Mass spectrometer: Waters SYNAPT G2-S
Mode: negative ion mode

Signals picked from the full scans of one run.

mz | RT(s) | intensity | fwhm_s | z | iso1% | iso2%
918.428 | 653 | 1.9e3 | 34 | - | - | -
795.518 | 653 | 1.4e3 | 6 | - | - | -
844.463 | 653 | 1.2e3 | 7 | - | - | -
793.552 | 653 | 1.0e3 | 14 | - | - | -
805.500 | 653 | 8.1e2 | 26 | - | - | -
269.211 | 653 | 7.2e2 | 4 | - | - | -
901.491 | 653 | 7.2e2 | 12 | - | - | -
901.577 | 653 | 7.1e2 | 20 | - | - | -
816.447 | 653 | 6.1e2 | 17 | - | - | -
807.404 | 653 | 5.1e2 | 7 | - | - | -
833.594 | 653 | 5.1e2 | 15 | - | - | -
548.296 | 654 | 2.0e3 | 4 | - | - | -
940.411 | 654 | 9.8e2 | 13 | - | - | -
798.425 | 654 | 7.6e2 | 13 | - | - | -
889.437 | 654 | 5.8e2 | 10 | - | - | -
900.528 | 654 | 5.5e2 | 16 | - | - | -
845.591 | 654 | 5.0e2 | 15 | - | - | -
251.201 | 655 | 3.7e3 | 4 | - | - | -
750.483 | 655 | 1.4e3 | 18 | - | - | -
421.272 | 655 | 1.4e3 | 20 | - | - | -
795.531 | 655 | 1.2e3 | 13 | - | - | -
693.427 | 655 | 7.0e2 | 15 | - | - | -
898.544 | 655 | 6.7e2 | 10 | - | - | -
816.505 | 655 | 6.4e2 | 10 | - | - | -
821.549 | 655 | 5.7e2 | 10 | - | - | -
894.577 | 655 | 5.6e2 | 6 | - | - | -
870.545 | 656 | 1.5e3 | 16 | - | - | -
919.445 | 656 | 8.2e2 | 9 | - | - | -
826.463 | 656 | 7.4e2 | 8 | - | - | -
712.275 | 657 | 4.7e3 | 4 | - | - | -
600.204 | 657 | 7.3e2 | 10 | - | - | -
888.474 | 657 | 6.8e2 | 22 | - | - | -
849.491 | 658 | 1.6e3 | 10 | 1 | 62 | -
939.410 | 658 | 1.5e3 | 15 | - | - | -
845.518 | 658 | 1.1e3 | 14 | - | - | -
844.452 | 658 | 7.8e2 | 20 | - | - | -
889.467 | 658 | 7.6e2 | 18 | - | - | -
778.503 | 658 | 6.5e2 | 11 | - | - | -
950.532 | 658 | 6.3e2 | 11 | - | - | -
903.546 | 658 | 6.3e2 | 14 | - | - | -
